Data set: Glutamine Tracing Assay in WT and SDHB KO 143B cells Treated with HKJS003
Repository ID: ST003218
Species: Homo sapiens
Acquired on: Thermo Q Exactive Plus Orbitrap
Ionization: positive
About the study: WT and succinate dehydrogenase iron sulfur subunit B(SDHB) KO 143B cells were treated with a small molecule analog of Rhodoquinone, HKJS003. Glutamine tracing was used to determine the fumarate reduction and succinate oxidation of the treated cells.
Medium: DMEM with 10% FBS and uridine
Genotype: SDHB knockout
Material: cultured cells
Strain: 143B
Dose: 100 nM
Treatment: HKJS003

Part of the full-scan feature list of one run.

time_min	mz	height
12.91	259.076	4.2e4
12.91	238.228	3.9e4
12.91	317.048	3.8e4
12.91	220.133	3.7e4
12.91	170.154	3.3e4
12.91	393.207	2.9e4
12.91	72.083	2.6e4
12.94	175.126	1.8e5
12.94	213.075	7.9e4
12.94	175.133	6.1e4
12.94	175.136	4.6e4
12.94	182.118	3.7e4
12.94	526.432	3.2e4
12.94	107.086	3.1e4
12.94	235.057	3.0e4
12.96	175.127	1.9e5
12.96	84.056	3.9e4
12.99	714.726	5.6e4
12.99	158.081	3.2e4
13.03	206.154	3.5e4
13.06	118.091	4.4e4
13.06	429.279	3.2e4
13.06	135.067	3.2e4
13.08	132.077	9.6e4
13.08	258.110	6.7e4
13.08	192.175	4.6e4
13.08	129.114	3.9e4
13.08	214.099	3.3e4
13.08	398.265	2.9e4
13.11	536.374	3.0e4
13.11	168.978	2.9e4
13.13	420.332	3.1e4
13.13	130.050	3.0e4
13.13	165.102	3.0e4
13.13	132.056	3.0e4
13.13	686.203	2.9e4
13.13	138.103	2.8e4
13.13	84.064	2.8e4
13.13	222.149	2.7e4
13.16	125.096	2.6e4
13.18	130.164	4.1e4
13.18	714.642	3.7e4
13.18	154.074	2.7e4
13.18	200.128	2.7e4
13.20	180.045	3.9e4
13.20	177.091	3.5e4
13.20	192.102	3.3e4
13.20	138.055	3.0e4
13.20	570.458	2.6e4
13.23	125.071	2.7e5
13.23	157.080	2.9e4
13.23	244.033	2.8e4
13.23	160.133	2.8e4
13.25	118.082	5.0e4
13.25	163.033	3.2e4
13.25	229.236	3.0e4
13.25	191.077	2.9e4
13.25	760.220	2.7e4
13.25	454.870	2.5e4
13.28	272.222	2.9e4
13.28	250.051	2.8e4
13.30	74.061	4.9e5
13.30	262.907	8.1e4
13.30	91.055	5.9e4
13.30	78.956	3.8e4
13.32	284.889	3.2e4
13.32	127.123	3.1e4
13.32	91.071	2.7e4
13.32	197.117	2.6e4
13.37	189.135	3.3e5
13.37	126.055	3.3e4
13.40	436.342	3.9e4
13.40	97.085	3.0e4
13.40	257.153	2.6e4
13.42	340.884	3.8e4
13.42	196.133	3.2e4
13.42	162.907	3.0e4
13.45	158.922	4.5e4
13.45	111.021	3.7e4
13.45	526.432	3.1e4
13.45	161.096	3.1e4
13.45	244.033	2.9e4
13.45	76.104	2.8e4
13.45	84.064	2.8e4
13.47	130.164	3.8e4
13.47	394.353	3.7e4
13.47	122.060	3.6e4
13.47	313.176	3.1e4
13.47	141.066	2.7e4
13.47	110.097	2.7e4
13.47	84.056	2.6e4
13.49	206.154	4.0e4
13.52	128.954	4.3e5
13.52	187.181	2.7e4
13.54	300.892	4.4e4
13.54	158.137	3.5e4
13.54	210.113	3.2e4
13.54	198.113	2.8e4
13.54	198.185	2.5e4
13.57	74.061	4.6e5
13.57	167.093	2.7e4
13.57	100.040	2.5e4
13.59	118.090	5.3e4
13.61	238.952	3.8e4
13.61	170.154	3.4e4
13.61	206.191	3.3e4
13.61	131.156	3.1e4
13.61	377.229	3.1e4
13.61	420.332	2.9e4
13.61	166.098	2.6e4
13.64	135.067	5.7e4
13.64	154.074	5.6e4
13.64	177.091	4.9e4
13.64	130.050	3.8e4
13.64	117.068	2.7e4
13.64	171.157	2.6e4
13.66	119.090	4.3e5
13.66	133.099	6.2e4
13.66	222.116	3.9e4
13.66	132.166	3.9e4
13.69	192.062	3.4e4
13.69	218.984	3.0e4
13.71	252.163	1.9e5
13.71	254.671	3.1e4
13.71	610.184	3.0e4
13.71	211.133	2.8e4
13.74	109.065	2.8e4
13.76	91.055	5.2e4
13.76	150.027	2.6e4
13.78	128.954	5.1e5
13.78	118.091	4.9e4
13.78	74.077	3.8e4
13.78	223.118	3.1e4
13.81	130.164	4.1e4
13.81	216.123	2.8e4
13.81	186.124	2.6e4
13.83	116.962	3.2e4
13.88	126.078	5.0e4
13.88	220.170	3.2e4
13.90	242.999	3.9e4
13.90	400.244	3.5e4
13.90	454.870	3.4e4
13.90	119.040	3.3e4
13.90	154.098	3.3e4
13.93	118.082	5.0e4
13.93	130.154	4.4e4
13.93	375.938	3.8e4
13.93	105.070	3.7e4
13.93	152.100	2.8e4
13.93	137.096	2.7e4
13.95	84.056	3.4e4
13.95	303.921	2.7e4
13.95	211.169	2.6e4
13.98	161.096	3.4e4
13.98	186.124	2.6e4
14.00	222.962	3.7e4
14.03	74.105	3.8e4
14.03	336.087	3.7e4
14.05	160.133	3.6e4
14.05	196.133	3.5e4
14.05	180.138	3.2e4
14.05	194.154	2.9e4
14.05	202.974	2.7e4
14.07	222.117	2.5e4
14.10	168.946	3.5e4
14.10	170.154	3.3e4
14.10	150.059	2.9e4
14.12	172.112	3.0e4
14.12	84.064	2.8e4
14.12	284.889	2.6e4
14.12	103.006	2.6e4
14.15	482.405	3.7e4
14.17	160.097	2.7e4
14.17	222.149	2.6e4
14.19	138.055	3.1e4
14.19	83.050	2.9e4
14.19	429.279	2.8e4
14.19	114.105	2.7e4
14.22	219.983	3.3e4
14.22	686.201	3.2e4
14.22	169.123	2.8e4
14.24	91.055	6.6e4
14.24	118.083	4.8e4
14.24	132.066	3.1e4
14.24	105.050	2.8e4
14.27	153.077	5.2e5
14.27	101.108	4.2e5
14.27	104.107	3.0e5
14.27	203.223	2.6e5
14.27	121.088	2.1e5
14.27	250.051	1.9e5
14.27	130.050	1.7e5
14.27	122.085	1.4e5
14.27	120.066	1.3e5
14.27	182.081	1.2e5
14.27	206.056	1.1e5
14.27	180.904	1.0e5
14.27	133.080	8.1e4
14.27	117.066	7.7e4
14.27	218.186	6.0e4
14.27	138.103	4.9e4
14.27	185.184	4.8e4
14.27	106.087	4.5e4
14.27	170.081	3.5e4
14.27	127.123	3.5e4
14.27	123.092	2.7e4
14.29	186.124	3.0e4
14.29	248.237	2.6e4
14.32	163.123	3.2e4
14.32	200.201	2.5e4
14.34	303.921	3.4e4
14.34	225.185	3.2e4
14.34	132.056	2.7e4
14.36	138.066	3.6e4
14.36	142.098	3.3e4
14.36	76.104	3.3e4
14.36	149.082	2.5e4
14.39	214.099	3.2e4
14.39	137.059	2.5e4
14.41	168.946	3.2e4
14.44	132.102	5.7e5
14.44	130.098	4.1e4
14.44	97.085	3.3e4
14.44	111.081	2.7e4
14.44	171.157	2.7e4
14.44	153.033	2.7e4
14.46	760.221	3.8e4
14.46	179.990	3.3e4
14.46	244.033	2.7e4
14.48	128.954	4.8e5
14.48	118.090	3.7e4
14.51	206.154	3.2e4
14.51	475.957	2.5e4
14.51	103.051	2.5e4
14.53	88.079	3.9e4
14.53	258.939	3.9e4
14.53	133.101	3.7e4
14.53	158.137	3.6e4
14.53	255.232	3.0e4
14.53	309.088	2.7e4
14.53	111.044	2.7e4
14.56	100.040	3.0e4
14.56	160.133	2.9e4
14.56	234.918	2.9e4
14.56	175.090	2.9e4
14.58	127.075	2.7e4
14.61	211.169	3.3e4
14.63	74.095	2.1e5
14.63	141.066	2.7e4
14.63	171.142	2.5e4
14.65	91.054	6.0e4
14.65	154.098	4.0e4
14.65	84.056	2.9e4
14.65	105.070	2.9e4
14.68	114.092	6.1e5
14.68	226.937	3.1e4
14.68	336.087	3.0e4
14.68	400.244	2.8e4
14.70	128.954	5.4e5
14.70	130.164	4.2e4
14.70	123.092	2.9e4
14.70	143.049	2.5e4
14.73	285.200	3.1e4
14.77	74.061	4.8e5
14.80	136.112	3.5e4
14.80	145.108	2.8e4
14.80	108.057	2.6e4
14.80	300.254	2.6e4
14.82	358.234	3.4e4
14.82	142.098	3.4e4
14.82	211.133	3.2e4
14.82	223.118	3.1e4
14.85	91.055	7.4e4
14.85	111.081	3.5e4
14.85	163.123	3.4e4
14.85	150.058	2.7e4
14.87	389.345	3.3e4
14.87	204.008	2.7e4
14.92	351.938	2.7e4
14.92	178.086	2.6e4
14.94	237.185	4.0e4
14.94	130.164	3.9e4
14.94	394.353	3.1e4
14.94	185.184	2.8e4
14.94	222.149	2.8e4
14.97	218.984	3.6e4
14.97	149.082	3.1e4
14.97	239.164	2.9e4
14.97	244.033	2.7e4
14.97	109.065	2.5e4
14.99	74.095	1.8e5
14.99	125.096	3.0e4
15.02	130.154	3.5e4
15.02	225.185	2.6e4
15.02	399.014	2.6e4
15.04	313.176	3.2e4
15.04	253.180	3.1e4
15.04	239.201	2.9e4
15.04	127.076	2.8e4
15.06	159.100	2.8e4
15.06	526.432	2.6e4
15.09	106.053	3.0e4
15.09	85.085	2.8e4
15.09	200.201	2.6e4
15.11	118.091	4.2e4
15.11	482.405	2.6e4
15.11	289.274	2.6e4
15.14	205.004	4.6e4
15.14	475.957	2.5e4
15.14	74.077	2.5e4
15.16	114.092	6.1e5
15.16	110.097	6.8e4
15.16	170.154	3.1e4
15.16	169.097	2.6e4
15.16	83.050	2.5e4
15.19	179.990	3.0e4
15.19	222.149	2.8e4
15.19	152.036	2.8e4
15.19	311.294	2.7e4
15.19	204.007	2.5e4
15.21	91.055	6.6e4
15.21	118.083	4.2e4
15.21	210.113	3.5e4
15.23	158.922	3.5e4
15.23	351.938	3.0e4
15.23	194.154	2.9e4
15.23	197.117	2.6e4
15.26	198.113	3.2e4
15.26	99.100	2.8e4
15.26	167.093	2.6e4
15.28	216.123	3.7e4
15.28	429.279	3.6e4
15.28	185.184	3.3e4
15.28	116.053	2.7e4
15.28	126.075	2.5e4
15.31	138.055	3.0e4
15.31	394.353	2.8e4
15.33	454.870	4.5e4
15.33	111.021	3.8e4
15.33	159.162	3.3e4
15.33	157.086	3.1e4
15.33	166.098	2.8e4
15.33	109.065	2.6e4
15.35	159.100	3.2e4
15.35	100.040	3.0e4
15.35	238.228	2.9e4
15.35	126.055	2.7e4
15.38	436.342	3.2e4
15.38	379.969	2.9e4
15.38	137.096	2.9e4
15.40	91.055	7.0e4
15.40	194.154	3.4e4
15.40	202.974	2.6e4
15.43	160.133	3.7e4
15.43	116.962	3.1e4
15.43	383.218	3.0e4
15.43	187.181	2.9e4
15.43	131.165	2.9e4
15.43	144.158	2.8e4
15.45	130.164	4.1e4
15.45	192.062	3.4e4
15.45	238.953	2.9e4
15.48	118.091	4.4e4
15.48	88.079	3.9e4
15.48	161.096	2.7e4
15.48	211.200	2.7e4
15.48	171.157	2.6e4
15.48	351.938	2.6e4
15.48	192.175	2.5e4
15.52	132.166	2.9e4
15.52	111.044	2.7e4
15.52	103.006	2.7e4
15.55	213.112	2.9e4
15.55	760.221	2.6e4
15.57	211.169	3.4e4
15.60	130.154	3.8e4
15.60	234.918	3.0e4
15.60	482.405	2.6e4
15.60	180.045	2.6e4
15.62	166.098	3.1e4
15.62	285.200	3.0e4
15.64	351.938	2.7e4
15.67	181.015	4.8e4
15.67	105.070	2.5e4
15.69	223.118	2.8e4
15.72	130.164	3.5e4
15.72	167.093	3.0e4
15.74	88.079	3.6e4
15.79	91.055	6.0e4
15.79	74.088	4.0e4
15.79	429.279	3.2e4
15.79	270.215	3.1e4
15.81	225.185	3.3e4
15.81	100.040	2.7e4
15.84	179.092	3.5e4
15.84	378.901	3.0e4
15.84	143.049	2.9e4
15.84	237.164	2.7e4
15.84	178.159	2.7e4
15.86	130.164	4.3e4
